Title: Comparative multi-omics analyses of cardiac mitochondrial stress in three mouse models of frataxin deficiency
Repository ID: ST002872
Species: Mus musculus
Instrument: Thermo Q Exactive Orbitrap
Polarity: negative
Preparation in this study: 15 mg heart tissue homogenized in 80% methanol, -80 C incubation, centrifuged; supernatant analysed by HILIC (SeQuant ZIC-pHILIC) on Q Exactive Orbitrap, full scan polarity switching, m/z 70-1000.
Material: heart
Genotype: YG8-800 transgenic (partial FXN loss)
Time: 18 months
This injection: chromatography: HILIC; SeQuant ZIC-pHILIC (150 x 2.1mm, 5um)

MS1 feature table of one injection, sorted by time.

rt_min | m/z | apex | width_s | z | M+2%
14.28 | 709.033 | 3.0e4 | 12 | - | -
14.28 | 232.979 | 2.4e4 | 33 | - | -
14.28 | 137.987 | 2.1e4 | 53 | - | -
14.30 | 687.050 | 9.0e4 | 15 | 1 | -
14.30 | 274.872 | 8.0e4 | 47 | - | -
14.30 | 298.931 | 6.5e4 | 35 | - | -
14.30 | 807.009 | 2.3e4 | 8 | - | -
14.32 | 195.906 | 1.2e5 | 49 | - | -
14.32 | 217.980 | 8.4e4 | 11 | - | -
14.32 | 136.007 | 6.5e4 | 11 | - | -
14.32 | 174.004 | 4.3e4 | 20 | - | -
14.32 | 282.957 | 3.6e4 | 20 | - | -
14.32 | 112.955 | 2.9e4 | 53 | - | -
14.32 | 154.928 | 2.7e4 | 32 | - | -
14.35 | 261.073 | 1.1e5 | 11 | - | -
14.35 | 353.004 | 3.6e4 | 12 | - | -
14.35 | 239.962 | 2.6e4 | 8 | - | -
14.35 | 154.018 | 2.6e4 | 7 | - | -
14.37 | 204.015 | 8.8e4 | 19 | - | -
14.37 | 132.030 | 6.8e4 | 23 | - | -
14.37 | 475.060 | 3.5e4 | 15 | - | -
14.37 | 150.001 | 3.5e4 | 17 | - | -
14.39 | 387.045 | 1.5e5 | 12 | 1 | -
14.39 | 159.114 | 1.0e5 | 15 | - | -
14.39 | 318.512 | 2.5e4 | 9 | - | -
14.41 | 395.088 | 7.9e4 | 16 | - | -
14.41 | 340.931 | 4.1e4 | 11 | - | -
14.41 | 447.012 | 3.2e4 | 12 | - | -
14.41 | 579.142 | 2.4e4 | 7 | - | -
14.43 | 168.981 | 7.3e4 | 16 | - | -
14.43 | 388.993 | 4.5e4 | 11 | - | -
14.43 | 325.071 | 3.4e4 | 13 | - | -
14.43 | 409.027 | 2.5e4 | 11 | - | -
14.46 | 262.953 | 1.5e5 | 12 | - | -
14.46 | 311.050 | 6.5e4 | 11 | - | -
14.46 | 208.947 | 5.9e4 | 11 | - | -
14.46 | 270.939 | 5.2e4 | 12 | - | -
14.48 | 288.950 | 2.9e5 | 13 | - | -
14.48 | 210.972 | 2.4e5 | 13 | - | -
14.48 | 186.965 | 1.3e5 | 13 | - | -
14.48 | 200.965 | 1.1e5 | 8 | - | -
14.48 | 228.921 | 8.6e4 | 15 | - | -
14.48 | 287.953 | 7.4e4 | 12 | - | -
14.48 | 457.050 | 7.4e4 | 11 | - | -
14.48 | 366.927 | 7.1e4 | 11 | - | -
14.48 | 132.995 | 6.9e4 | 12 | - | -
14.48 | 110.970 | 4.3e4 | 8 | - | -
14.48 | 170.991 | 2.7e4 | 11 | - | -
14.50 | 247.057 | 2.1e5 | 12 | 1 | -
14.50 | 209.976 | 5.4e4 | 12 | - | -
14.50 | 229.046 | 4.8e4 | 13 | - | -
14.50 | 289.949 | 3.2e4 | 12 | - | -
14.50 | 185.118 | 2.3e4 | 311 | - | -
14.52 | 387.035 | 2.9e5 | 9 | 1 | -
14.55 | 208.938 | 5.4e4 | 11 | - | -
14.55 | 322.930 | 4.3e4 | 12 | - | -
14.55 | 149.990 | 2.8e4 | 39 | - | -
14.57 | 244.952 | 1.9e5 | 12 | - | -
14.57 | 371.538 | 6.7e4 | 15 | 2 | -
14.57 | 266.900 | 5.0e4 | 12 | - | -
14.57 | 183.011 | 3.9e4 | 13 | - | -
14.57 | 744.083 | 2.9e4 | 15 | - | -
14.57 | 372.981 | 2.8e4 | 8 | - | -
14.57 | 334.958 | 2.6e4 | 7 | - | -
14.57 | 546.075 | 2.6e4 | 20 | - | -
14.59 | 535.084 | 2.9e5 | 17 | 2 | -
14.59 | 388.009 | 1.8e5 | 15 | 1 | -
14.59 | 348.903 | 1.8e5 | 13 | - | -
14.59 | 103.004 | 9.7e4 | 31 | - | -
14.59 | 359.002 | 3.0e4 | 11 | - | -
14.59 | 485.985 | 2.9e4 | 21 | - | -
14.59 | 314.896 | 2.1e4 | 12 | - | -
14.61 | 282.953 | 1.4e5 | 9 | - | -
14.61 | 196.885 | 9.7e4 | 9 | - | -
14.61 | 176.926 | 8.4e4 | 8 | - | -
14.61 | 463.995 | 8.3e4 | 13 | - | -
14.61 | 304.982 | 7.0e4 | 9 | - | -
14.61 | 178.963 | 6.3e4 | 12 | - | -
14.61 | 118.942 | 4.4e4 | 13 | - | -
14.61 | 485.975 | 3.7e4 | 8 | - | -
14.61 | 306.998 | 3.3e4 | 7 | - | -
14.61 | 266.938 | 2.9e4 | 5 | - | -
14.61 | 308.048 | 2.4e4 | 11 | - | -
14.63 | 196.923 | 2.4e5 | 8 | - | -
14.63 | 98.956 | 2.3e5 | 11 | - | -
14.63 | 216.909 | 2.2e5 | 9 | - | -
14.63 | 302.966 | 1.4e5 | 9 | - | -
14.63 | 216.919 | 1.1e5 | 13 | - | -
14.63 | 288.987 | 1.1e5 | 11 | - | -
14.63 | 272.914 | 9.7e4 | 9 | - | -
14.63 | 254.904 | 7.6e4 | 12 | - | -
14.63 | 252.942 | 6.0e4 | 9 | - | -
14.63 | 176.933 | 4.8e4 | 8 | - | -
14.63 | 196.932 | 4.8e4 | 8 | - | -
14.63 | 122.976 | 4.7e4 | 15 | - | -
14.63 | 195.927 | 3.9e4 | 7 | - | -
14.63 | 187.025 | 3.6e4 | 13 | - | -
14.63 | 218.944 | 3.5e4 | 11 | - | -
14.63 | 97.959 | 3.3e4 | 11 | - | -
14.63 | 320.977 | 2.7e4 | 7 | - | -
